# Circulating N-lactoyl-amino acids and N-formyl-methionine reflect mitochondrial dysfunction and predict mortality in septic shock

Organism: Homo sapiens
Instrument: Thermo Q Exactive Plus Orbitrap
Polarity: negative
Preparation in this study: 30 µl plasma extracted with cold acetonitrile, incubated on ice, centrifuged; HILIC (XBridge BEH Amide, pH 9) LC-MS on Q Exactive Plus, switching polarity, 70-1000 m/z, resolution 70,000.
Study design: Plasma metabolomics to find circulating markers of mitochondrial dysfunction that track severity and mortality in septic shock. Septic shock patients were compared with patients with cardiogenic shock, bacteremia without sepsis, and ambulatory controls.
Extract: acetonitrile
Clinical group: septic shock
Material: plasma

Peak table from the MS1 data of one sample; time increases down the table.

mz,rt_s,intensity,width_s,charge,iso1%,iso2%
248.024,210,8.0e4,11,-,-,-
162.042,210,5.7e4,10,-,-,-
240.065,210,4.2e4,13,-,-,-
295.052,210,4.1e4,6,-,-,-
599.321,211,1.5e5,6,-,-,-
99.926,211,9.9e4,30,-,-,-
336.662,211,8.5e4,16,-,-,-
246.978,211,7.3e4,7,-,-,-
356.175,211,6.1e4,12,-,-,-
232.925,211,5.5e4,19,-,-,-
357.159,211,4.8e4,7,-,-,-
619.289,212,7.1e5,5,1,28,-
198.954,212,5.9e5,25,-,-,-
151.040,212,4.5e5,27,1,8,-
524.161,212,2.0e5,7,1,30,68
597.306,212,1.3e5,5,-,-,-
340.213,212,1.1e5,8,-,-,-
235.046,212,9.0e4,8,-,-,-
621.304,212,8.0e4,5,-,-,-
589.304,212,6.3e4,7,-,-,-
152.058,212,3.6e4,5,-,-,-
526.248,213,5.7e5,8,1,28,-
838.006,213,6.2e4,17,2,79,-
239.060,213,6.1e4,7,-,-,-
200.951,213,4.9e4,22,-,-,-
371.162,213,4.2e4,7,-,-,-
324.676,213,3.8e4,6,-,-,-
595.290,214,3.4e5,5,1,29,-
344.157,214,1.4e5,7,2,51,-
278.055,214,1.0e5,7,-,-,-
587.288,214,8.5e4,5,-,-,-
332.077,214,7.5e4,8,-,-,-
336.136,214,7.1e4,7,-,-,-
330.481,214,6.0e4,11,-,-,-
188.035,214,4.3e4,8,-,-,-
318.989,214,3.6e4,5,-,-,-
77.016,216,3.2e5,7,-,-,-
193.979,216,2.1e5,25,-,-,-
303.082,216,1.5e5,5,-,-,-
197.958,216,1.4e5,29,-,-,-
479.229,216,1.4e5,5,-,-,-
355.143,216,8.4e4,6,-,-,-
331.480,216,3.8e4,13,-,-,-
204.030,216,3.4e4,8,-,-,-
199.970,216,3.4e4,11,-,-,-
70.946,217,8.4e5,19,-,-,-
180.053,217,3.9e5,8,-,-,-
195.976,217,2.8e5,23,-,-,-
467.265,217,2.1e5,5,-,-,-
183.052,217,1.8e5,11,-,-,-
595.349,217,1.6e5,6,-,-,-
197.973,217,1.5e5,22,-,-,-
466.208,217,1.2e5,6,-,-,-
319.166,217,9.8e4,7,-,-,-
352.155,217,9.8e4,8,-,-,-
293.066,217,8.8e4,8,-,-,-
329.483,217,6.4e4,23,-,-,-
195.114,217,5.9e4,7,-,-,-
317.668,217,4.3e4,6,-,-,-
136.040,217,4.2e4,18,-,-,-
693.335,217,3.6e4,10,-,-,-
216.029,217,3.3e4,5,-,-,-
88.004,218,5.3e5,7,-,-,-
479.204,218,3.6e5,7,1,26,-
139.985,218,2.9e5,11,-,-,-
350.088,218,2.7e5,5,1,21,-
264.626,218,2.4e5,6,2,24,-
252.088,218,1.7e5,6,-,-,-
167.035,218,1.5e5,11,-,-,-
550.246,218,8.9e4,5,-,-,-
106.923,218,7.9e4,20,-,-,-
135.020,218,6.7e4,5,-,-,-
217.062,218,5.7e4,18,-,-,-
476.182,218,5.2e4,6,-,-,-
140.976,219,5.1e5,24,-,-,-
87.973,219,4.1e5,24,-,-,-
267.035,219,1.9e5,14,-,-,-
515.180,219,1.7e5,7,-,-,-
123.949,219,1.5e5,25,-,-,-
163.061,219,1.3e5,22,-,-,-
140.047,219,7.4e4,20,-,-,-
363.166,219,5.8e4,10,-,-,-
517.177,219,5.4e4,5,-,-,-
242.117,219,4.8e4,5,-,-,-
94.991,219,3.5e4,6,-,-,-
72.943,220,9.7e5,24,-,-,-
127.051,220,8.8e5,5,-,-,-
429.241,220,5.2e5,6,1,19,-
89.970,220,2.9e5,23,-,-,-
98.036,220,2.6e5,11,-,-,-
219.114,220,2.3e5,5,-,-,-
245.094,220,2.1e5,6,-,-,-
393.265,220,1.8e5,7,-,-,-
125.946,220,1.7e5,14,-,-,-
136.010,220,1.5e5,9,-,-,-
269.212,220,1.3e5,19,-,-,-
317.151,220,1.2e5,8,-,-,-
168.030,220,1.1e5,4,-,-,-
288.779,220,1.1e5,14,-,-,-
138.056,220,9.2e4,11,-,-,-
